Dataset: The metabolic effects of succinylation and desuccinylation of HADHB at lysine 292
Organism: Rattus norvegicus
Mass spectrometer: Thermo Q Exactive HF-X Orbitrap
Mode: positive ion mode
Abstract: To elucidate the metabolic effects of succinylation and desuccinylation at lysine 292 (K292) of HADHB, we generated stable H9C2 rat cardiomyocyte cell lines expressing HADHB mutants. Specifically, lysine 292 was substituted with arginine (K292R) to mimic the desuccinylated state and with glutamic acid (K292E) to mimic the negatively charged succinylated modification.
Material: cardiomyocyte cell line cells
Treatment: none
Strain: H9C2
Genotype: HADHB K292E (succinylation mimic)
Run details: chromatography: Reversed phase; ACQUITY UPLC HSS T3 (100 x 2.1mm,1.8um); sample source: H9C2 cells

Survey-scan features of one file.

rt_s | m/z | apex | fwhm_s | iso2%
194 | 713.3795 | 1.2e6 | 3 | -
194 | 351.8934 | 9.8e5 | 3 | -
194 | 675.8887 | 9.5e5 | 5 | -
195 | 241.1092 | 4.3e6 | 7 | -
195 | 268.6482 | 2.4e6 | 6 | -
195 | 891.7821 | 2.4e6 | 5 | -
195 | 335.1262 | 2.1e6 | 6 | -
195 | 295.8960 | 2.0e6 | 6 | -
195 | 481.2118 | 1.9e6 | 6 | -
195 | 473.8425 | 1.6e6 | 5 | -
195 | 296.1473 | 1.5e6 | 6 | -
195 | 403.2563 | 1.1e6 | 5 | -
195 | 506.9431 | 1.1e6 | 4 | -
195 | 353.4526 | 1.1e6 | 6 | -
195 | 398.9588 | 9.6e5 | 5 | -
195 | 353.7048 | 9.6e5 | 7 | -
195 | 880.3579 | 3.2e6 | 8 | -
195 | 116.1075 | 2.4e6 | 8 | -
195 | 891.4974 | 2.4e6 | 5 | -
195 | 212.1182 | 2.1e6 | 8 | -
195 | 120.0559 | 2.1e6 | 6 | -
195 | 414.0399 | 2.1e6 | 5 | -
195 | 429.7584 | 1.8e6 | 8 | -
195 | 505.7677 | 1.8e6 | 5 | -
195 | 480.2587 | 9.1e5 | 9 | -
195 | 478.2622 | 9.0e5 | 11 | -
196 | 560.2857 | 2.3e6 | 6 | -
196 | 344.2091 | 2.3e6 | 13 | -
196 | 430.0105 | 2.0e6 | 11 | -
196 | 440.6822 | 1.9e6 | 7 | -
196 | 413.8405 | 1.7e6 | 6 | -
196 | 375.4289 | 1.5e6 | 9 | -
196 | 503.3003 | 1.5e6 | 5 | -
196 | 302.2079 | 9.1e5 | 3 | -
197 | 459.2811 | 6.9e6 | 6 | -
197 | 481.2616 | 5.7e6 | 6 | -
197 | 595.2931 | 4.9e6 | 6 | -
197 | 472.2617 | 3.5e6 | 5 | -
197 | 497.2362 | 2.4e6 | 7 | -
197 | 506.0189 | 1.9e6 | 5 | -
197 | 430.2610 | 1.6e6 | 9 | -
197 | 560.2912 | 1.5e6 | 6 | -
197 | 552.5091 | 1.2e6 | 11 | -
197 | 197.0791 | 1.0e6 | 11 | -
197 | 740.3986 | 1.0e6 | 4 | -
198 | 556.3060 | 2.1e6 | 5 | -
198 | 742.9018 | 1.8e6 | 6 | -
198 | 486.9217 | 1.0e6 | 7 | -
198 | 318.1815 | 9.4e5 | 4 | -
198 | 768.0646 | 8.9e5 | 5 | -
198 | 495.6063 | 1.1e7 | 6 | -
198 | 576.0511 | 8.8e6 | 5 | -
198 | 575.7988 | 8.0e6 | 6 | -
198 | 555.8049 | 7.6e6 | 5 | -
198 | 555.5540 | 6.8e6 | 5 | -
198 | 577.5606 | 5.3e6 | 5 | -
198 | 577.3134 | 3.8e6 | 5 | -
198 | 476.5991 | 2.6e6 | 5 | -
198 | 484.3143 | 1.7e6 | 5 | -
198 | 375.2295 | 1.7e6 | 17 | -
198 | 452.9204 | 1.6e6 | 5 | -
198 | 390.9822 | 1.4e6 | 15 | -
198 | 320.8675 | 1.3e6 | 5 | -
198 | 487.0891 | 1.3e6 | 5 | -
198 | 574.9791 | 1.2e6 | 4 | -
198 | 565.6124 | 1.2e6 | 4 | -
198 | 478.4580 | 1.0e6 | 4 | -
198 | 618.2013 | 9.6e5 | 9 | -
198 | 387.2613 | 9.5e5 | 3 | -
199 | 528.7990 | 5.2e6 | 5 | -
199 | 601.9700 | 4.9e6 | 5 | -
199 | 312.8585 | 4.3e6 | 24 | -
199 | 446.2589 | 3.0e6 | 8 | -
199 | 463.2592 | 1.9e6 | 5 | -
199 | 471.2420 | 1.8e6 | 5 | -
199 | 481.5924 | 1.4e6 | 10 | -
199 | 563.5462 | 1.4e6 | 5 | -
199 | 724.3670 | 1.3e6 | 8 | -
199 | 706.3651 | 9.1e5 | 3 | -
200 | 338.6866 | 9.2e6 | 5 | -
200 | 111.1170 | 7.3e6 | 7 | -
200 | 359.1960 | 2.8e6 | 6 | -
200 | 602.6443 | 2.5e6 | 5 | -
200 | 521.9578 | 2.3e6 | 5 | -
200 | 514.7887 | 1.7e6 | 5 | -
200 | 563.7970 | 1.7e6 | 5 | -
200 | 743.4176 | 1.3e6 | 6 | -
200 | 478.5943 | 9.1e5 | 11 | -
201 | 313.0249 | 4.9e6 | 22 | -
201 | 188.1279 | 3.7e6 | 6 | -
201 | 170.1171 | 3.3e6 | 5 | -
201 | 557.8170 | 2.9e6 | 8 | -
201 | 142.1226 | 2.4e6 | 7 | -
201 | 210.1097 | 2.1e6 | 6 | -
201 | 359.4475 | 2.0e6 | 7 | -
201 | 542.2581 | 1.3e6 | 4 | -
201 | 317.3621 | 1.0e6 | 13 | -
201 | 679.0501 | 6.2e6 | 6 | -
201 | 414.2422 | 5.7e6 | 6 | -
201 | 627.8337 | 4.2e6 | 5 | -
201 | 495.2389 | 2.6e6 | 5 | -
201 | 368.5467 | 1.5e6 | 6 | -
201 | 139.0754 | 1.1e6 | 90 | -
201 | 610.6901 | 1.0e6 | 5 | -
202 | 446.6561 | 2.6e6 | 7 | -
202 | 527.2934 | 2.2e6 | 5 | -
202 | 552.3115 | 2.0e6 | 5 | -
202 | 557.5680 | 1.9e6 | 7 | -
202 | 579.3258 | 1.9e6 | 3 | -
202 | 602.5806 | 1.7e6 | 5 | -
202 | 123.1169 | 1.5e6 | 11 | -
202 | 562.1407 | 1.4e6 | 4 | -
202 | 169.1223 | 1.3e6 | 28 | -
202 | 564.3008 | 1.0e6 | 5 | -
202 | 636.3630 | 9.8e5 | 4 | -
202 | 470.1583 | 9.5e5 | 4 | -
203 | 245.1863 | 4.4e6 | 6 | -
203 | 446.4539 | 3.2e6 | 8 | -
203 | 505.6144 | 2.7e6 | 5 | -
203 | 613.3223 | 2.2e6 | 6 | -
203 | 361.1964 | 2.0e6 | 6 | -
203 | 381.1011 | 1.9e6 | 8 | -
203 | 559.0568 | 1.3e6 | 4 | -
203 | 615.0771 | 1.1e6 | 4 | -
203 | 827.9169 | 1.0e6 | 15 | -
204 | 559.3140 | 1.9e6 | 6 | -
204 | 174.1128 | 1.9e6 | 9 | -
204 | 492.4625 | 1.7e6 | 5 | -
204 | 615.3256 | 1.5e6 | 6 | -
204 | 802.4506 | 1.5e6 | 6 | -
204 | 492.6644 | 1.2e6 | 5 | -
204 | 552.6204 | 1.1e6 | 8 | -
204 | 455.2286 | 1.0e6 | 5 | -
204 | 579.5470 | 4.1e6 | 5 | -
204 | 341.6986 | 3.8e6 | 6 | -
204 | 503.3065 | 2.8e6 | 5 | -
204 | 525.2870 | 2.8e6 | 6 | -
204 | 586.3208 | 2.7e6 | 5 | -
204 | 259.1508 | 1.7e6 | 8 | -
204 | 492.2618 | 1.4e6 | 7 | -
204 | 370.2462 | 1.4e6 | 6 | -
204 | 586.6590 | 1.2e6 | 5 | -
204 | 541.2570 | 1.2e6 | 8 | -
205 | 555.3218 | 8.7e6 | 5 | -
205 | 579.8006 | 4.1e6 | 7 | -
205 | 438.1363 | 2.7e6 | 11 | -
205 | 258.1154 | 2.5e6 | 6 | -
205 | 298.1078 | 2.1e6 | 5 | -
205 | 341.9496 | 2.0e6 | 6 | -
205 | 563.8045 | 1.2e6 | 5 | -
205 | 196.0949 | 1.0e6 | 6 | -
205 | 576.3034 | 1.0e6 | 5 | -
205 | 828.4158 | 9.9e5 | 7 | -
206 | 609.8484 | 3.0e6 | 6 | -
206 | 579.2975 | 2.2e6 | 5 | -
206 | 144.9824 | 2.1e6 | 251 | -
206 | 142.0862 | 1.7e6 | 9 | -
206 | 230.1208 | 1.2e6 | 5 | -
206 | 151.0323 | 1.1e6 | 4 | -
206 | 375.6313 | 9.9e5 | 17 | -
207 | 671.5907 | 3.4e6 | 5 | -
207 | 112.0763 | 3.0e6 | 6 | -
207 | 680.8589 | 2.2e6 | 5 | -
207 | 437.2407 | 1.9e6 | 5 | -
207 | 585.2933 | 1.6e6 | 7 | -
207 | 717.8600 | 1.0e6 | 5 | -
207 | 273.1312 | 1.0e6 | 5 | -
207 | 611.1828 | 1.0e6 | 63 | -
207 | 481.2112 | 9.3e5 | 4 | -
207 | 621.4429 | 4.9e6 | 11 | -
207 | 514.2880 | 4.8e6 | 5 | -
207 | 199.0945 | 2.7e6 | 24 | -
207 | 472.2802 | 2.6e6 | 5 | -
207 | 313.1937 | 2.5e6 | 21 | -
207 | 671.3379 | 2.4e6 | 5 | -
207 | 692.3668 | 2.2e6 | 4 | -
207 | 599.9302 | 1.8e6 | 5 | -
207 | 350.2082 | 1.6e6 | 5 | -
207 | 476.5986 | 1.4e6 | 4 | -
207 | 643.1391 | 1.3e6 | 5 | -
207 | 651.3605 | 1.3e6 | 6 | -
207 | 631.0886 | 1.1e6 | 4 | -
207 | 597.3144 | 1.1e6 | 6 | -
207 | 239.1254 | 1.0e6 | 8 | -
207 | 268.3088 | 9.5e5 | 8 | -
208 | 407.2012 | 1.0e7 | 5 | -
208 | 423.5609 | 3.6e6 | 5 | -
208 | 332.2179 | 2.4e6 | 4 | -
208 | 472.0299 | 1.9e6 | 5 | -
208 | 354.7046 | 1.8e6 | 5 | -
208 | 558.4538 | 1.7e6 | 9 | -
208 | 826.3741 | 1.7e6 | 4 | -
208 | 486.4276 | 1.4e6 | 4 | -
208 | 269.1355 | 9.3e5 | 17 | -
208 | 250.9450 | 9.0e5 | 4 | -
209 | 529.2885 | 1.1e7 | 5 | -
209 | 500.2767 | 3.9e6 | 6 | -
209 | 586.3080 | 3.1e6 | 5 | -
209 | 366.2026 | 2.7e6 | 5 | -
209 | 395.9759 | 2.3e6 | 4 | -
209 | 826.1704 | 2.0e6 | 5 | -
209 | 606.9794 | 1.9e6 | 4 | -
209 | 199.1327 | 1.6e6 | 8 | -
209 | 837.7464 | 1.4e6 | 6 | -
209 | 588.8157 | 1.0e6 | 9 | -
210 | 395.4732 | 1.1e7 | 5 | -
210 | 468.2658 | 2.7e6 | 5 | -
210 | 387.1431 | 2.6e6 | 5 | -
210 | 526.6292 | 2.6e6 | 6 | -
210 | 255.1205 | 2.1e6 | 6 | -
210 | 632.3418 | 2.0e6 | 6 | -
210 | 586.4715 | 1.8e6 | 5 | -
210 | 486.5941 | 1.3e6 | 6 | -
210 | 742.7056 | 1.2e6 | 4 | -
210 | 692.2023 | 1.1e6 | 8 | -
210 | 564.3584 | 7.8e6 | 5 | -
210 | 423.2331 | 6.8e6 | 3 | -
210 | 683.7191 | 5.7e6 | 6 | -
210 | 375.0986 | 2.6e6 | 10 | -
210 | 290.1428 | 2.4e6 | 4 | -
210 | 441.0899 | 2.2e6 | 5 | -
210 | 552.2501 | 1.7e6 | 4 | -
210 | 799.4477 | 1.7e6 | 4 | -
210 | 643.3107 | 1.6e6 | 9 | -
210 | 491.7579 | 1.5e6 | 4 | -
210 | 114.0377 | 1.3e6 | 11 | -
210 | 675.9645 | 1.3e6 | 4 | -
210 | 569.3146 | 1.2e6 | 6 | -
210 | 566.3136 | 1.2e6 | 8 | -
210 | 632.9474 | 1.2e6 | 6 | -
211 | 80.0500 | 8.9e6 | 20 | -
211 | 583.3024 | 7.5e6 | 6 | -
211 | 558.3131 | 3.1e6 | 8 | -
211 | 632.5463 | 3.0e6 | 5 | -
211 | 632.7506 | 2.7e6 | 7 | -
211 | 558.0570 | 2.4e6 | 7 | -
211 | 557.8088 | 2.2e6 | 6 | -
211 | 708.4078 | 1.9e6 | 6 | -
211 | 423.7380 | 1.7e6 | 4 | -
211 | 604.3228 | 1.6e6 | 10 | -
211 | 510.1563 | 1.2e6 | 11 | -
211 | 865.4751 | 1.2e6 | 6 | -
212 | 583.0527 | 6.2e6 | 5 | -
212 | 640.3284 | 5.6e6 | 6 | -
212 | 525.6144 | 3.8e6 | 5 | -
212 | 726.4341 | 3.5e6 | 5 | -
212 | 526.2811 | 1.8e6 | 4 | -
212 | 676.3712 | 1.4e6 | 3 | -
212 | 638.8262 | 1.4e6 | 6 | -
212 | 702.9744 | 1.3e6 | 6 | -
212 | 229.1906 | 1.1e6 | 3 | -
213 | 160.0429 | 3.9e6 | 10 | -
213 | 549.8072 | 3.4e6 | 5 | -
213 | 702.7726 | 2.4e6 | 5 | -
213 | 585.4790 | 2.3e6 | 4 | -
213 | 505.2545 | 1.9e6 | 3 | -
213 | 335.1064 | 1.8e6 | 10 | -
213 | 439.6374 | 1.6e6 | 5 | -
213 | 702.5728 | 1.6e6 | 5 | -
213 | 519.9599 | 1.4e6 | 8 | -
213 | 673.3495 | 1.3e6 | 3 | -
213 | 777.4383 | 1.2e6 | 4 | -
213 | 604.8102 | 6.1e6 | 5 | -
213 | 585.8141 | 4.7e6 | 6 | -
213 | 585.6465 | 4.2e6 | 5 | -
213 | 740.4333 | 3.3e6 | 4 | -
213 | 505.5063 | 1.6e6 | 5 | -
213 | 586.1456 | 1.5e6 | 11 | -
213 | 561.2983 | 1.3e6 | 8 | -
213 | 403.2519 | 1.3e6 | 4 | -
213 | 356.5358 | 1.2e6 | 6 | -
214 | 705.8724 | 5.9e6 | 6 | -
214 | 316.2239 | 4.6e6 | 5 | -
214 | 705.6221 | 3.4e6 | 6 | -
214 | 359.1342 | 1.8e6 | 7 | -
214 | 567.2972 | 1.6e6 | 5 | -
214 | 152.0163 | 1.4e6 | 8 | -
214 | 415.2899 | 1.4e6 | 6 | -
214 | 658.2115 | 1.2e6 | 8 | -
214 | 576.3130 | 1.1e6 | 6 | -
214 | 593.3123 | 1.0e6 | 5 | -
215 | 670.1707 | 1.0e7 | 6 | -
215 | 669.5674 | 9.1e6 | 6 | -
215 | 670.3689 | 5.7e6 | 5 | -
215 | 634.8669 | 2.6e6 | 5 | -
215 | 658.0652 | 1.9e6 | 8 | -
215 | 658.3604 | 1.8e6 | 7 | -
215 | 767.7457 | 1.6e6 | 5 | -
215 | 836.7067 | 1.6e6 | 6 | -
215 | 155.1182 | 1.3e6 | 5 | -
215 | 303.1771 | 1.3e6 | 6 | -
215 | 309.1815 | 1.3e6 | 5 | -
215 | 534.2633 | 1.2e6 | 5 | -
215 | 281.1953 | 1.2e6 | 7 | -
215 | 573.8163 | 9.9e5 | 5 | -
216 | 403.7190 | 3.1e6 | 5 | -
216 | 403.9701 | 2.4e6 | 7 | -
216 | 836.9556 | 2.2e6 | 5 | -
216 | 506.2147 | 1.4e6 | 8 | -
216 | 657.9182 | 1.3e6 | 9 | -
217 | 608.3875 | 3.1e6 | 5 | -
217 | 710.3723 | 1.3e6 | 3 | -
217 | 136.1123 | 1.0e6 | 70 | -
217 | 123.0806 | 4.7e6 | 10 | -
217 | 272.1319 | 3.4e6 | 7 | -
217 | 709.0431 | 2.3e6 | 5 | -
217 | 624.9050 | 1.9e6 | 5 | -
217 | 528.9670 | 1.8e6 | 6 | -
217 | 257.1027 | 1.4e6 | 5 | -
217 | 424.8250 | 1.3e6 | 5 | -
217 | 688.3669 | 1.2e6 | 6 | -
217 | 877.9509 | 9.8e5 | 5 | -
217 | 470.2664 | 9.2e5 | 5 | -
217 | 659.8080 | 8.9e5 | 5 | -
218 | 672.7685 | 2.9e6 | 7 | -
218 | 398.7266 | 1.8e6 | 6 | -
218 | 672.3674 | 1.8e6 | 8 | -
218 | 495.2811 | 1.3e6 | 6 | -
218 | 625.2986 | 1.0e6 | 5 | -
219 | 427.9003 | 5.3e6 | 5 | -
219 | 672.5715 | 3.1e6 | 4 | -
219 | 655.3833 | 2.9e6 | 4 | -
219 | 398.9791 | 1.8e6 | 6 | -
219 | 672.9745 | 1.7e6 | 5 | -
219 | 586.8028 | 1.6e6 | 5 | -
219 | 622.8305 | 1.4e6 | 5 | -
219 | 425.0250 | 1.2e6 | 4 | -
219 | 659.5630 | 1.0e6 | 5 | -
219 | 436.1743 | 5.0e6 | 6 | -
219 | 588.1481 | 2.7e6 | 5 | -
219 | 746.8596 | 1.8e6 | 4 | -
219 | 319.1328 | 1.7e6 | 5 | -
219 | 587.9813 | 1.6e6 | 6 | -
219 | 424.6248 | 1.1e6 | 6 | -
219 | 560.1366 | 1.0e6 | 5 | -
220 | 375.2123 | 2.1e6 | 5 | -
220 | 187.0454 | 1.8e6 | 84 | -
220 | 538.6416 | 1.7e6 | 5 | -
220 | 587.8165 | 1.2e6 | 5 | -
220 | 536.2982 | 1.0e6 | 8 | -
220 | 760.9067 | 9.8e5 | 4 | -
221 | 537.9763 | 3.3e6 | 5 | -
221 | 194.1168 | 2.6e6 | 32 | -
221 | 683.8911 | 2.2e6 | 5 | -
221 | 155.1068 | 2.0e6 | 25 | -
221 | 797.6257 | 1.1e6 | 7 | -
221 | 481.2742 | 1.0e6 | 5 | -
221 | 599.8279 | 9.3e5 | 3 | -
222 | 80.0500 | 8.3e6 | 5 | -
222 | 172.1333 | 6.1e6 | 14 | -
222 | 523.3013 | 2.1e6 | 6 | -
222 | 594.3203 | 1.1e6 | 14 | -
222 | 153.0548 | 1.1e6 | 5 | -
223 | 562.3279 | 3.8e6 | 6 | -
223 | 809.4244 | 1.0e7 | 5 | -
223 | 530.2824 | 9.5e6 | 5 | -
223 | 809.2269 | 8.0e6 | 6 | -
223 | 809.6212 | 6.6e6 | 6 | -
223 | 809.8294 | 4.9e6 | 5 | -
223 | 809.0296 | 3.1e6 | 5 | -
223 | 447.6871 | 2.0e6 | 5 | -
223 | 512.3460 | 1.7e6 | 6 | -
223 | 345.1193 | 1.3e6 | 4 | -
223 | 594.1996 | 9.1e5 | 5 | -
224 | 810.0279 | 2.6e6 | 5 | -
224 | 600.3238 | 2.4e6 | 10 | -
224 | 894.3762 | 1.3e6 | 6 | -
224 | 708.9832 | 1.1e6 | 5 | -
224 | 477.2803 | 1.0e6 | 8 | -
225 | 590.4842 | 4.0e6 | 4 | -
225 | 812.2258 | 3.2e6 | 5 | -
225 | 342.2484 | 1.5e6 | 5 | -
225 | 478.1849 | 1.3e6 | 9 | -
225 | 708.3754 | 1.3e6 | 10 | -
225 | 600.0710 | 1.2e6 | 5 | -
225 | 271.1157 | 9.8e5 | 5 | -
225 | 581.3141 | 9.7e5 | 5 | -
225 | 80.0500 | 8.2e6 | 3 | -
225 | 629.3486 | 4.6e6 | 5 | -
225 | 812.0266 | 2.8e6 | 5 | -
225 | 590.3154 | 2.1e6 | 8 | -
225 | 623.8345 | 1.8e6 | 9 | -
225 | 812.6241 | 1.7e6 | 6 | -
225 | 708.5791 | 1.6e6 | 5 | -
225 | 708.7803 | 1.3e6 | 6 | -
225 | 502.1312 | 1.3e6 | 11 | -
225 | 804.9321 | 1.2e6 | 6 | -
225 | 639.8239 | 1.0e6 | 6 | -
226 | 604.3072 | 1.6e6 | 6 | -
226 | 538.9610 | 1.3e6 | 6 | -
226 | 805.4216 | 1.1e6 | 8 | -
226 | 604.0596 | 1.1e6 | 4 | -
226 | 600.8232 | 1.0e6 | 7 | -
227 | 204.1048 | 9.0e6 | 5 | -
227 | 450.2314 | 2.3e6 | 6 | -
228 | 881.6599 | 1.7e6 | 11 | -
228 | 515.1722 | 1.3e6 | 9 | -
228 | 621.8206 | 1.3e6 | 17 | -
229 | 630.3413 | 2.0e6 | 5 | -
229 | 439.2278 | 1.3e6 | 4 | -
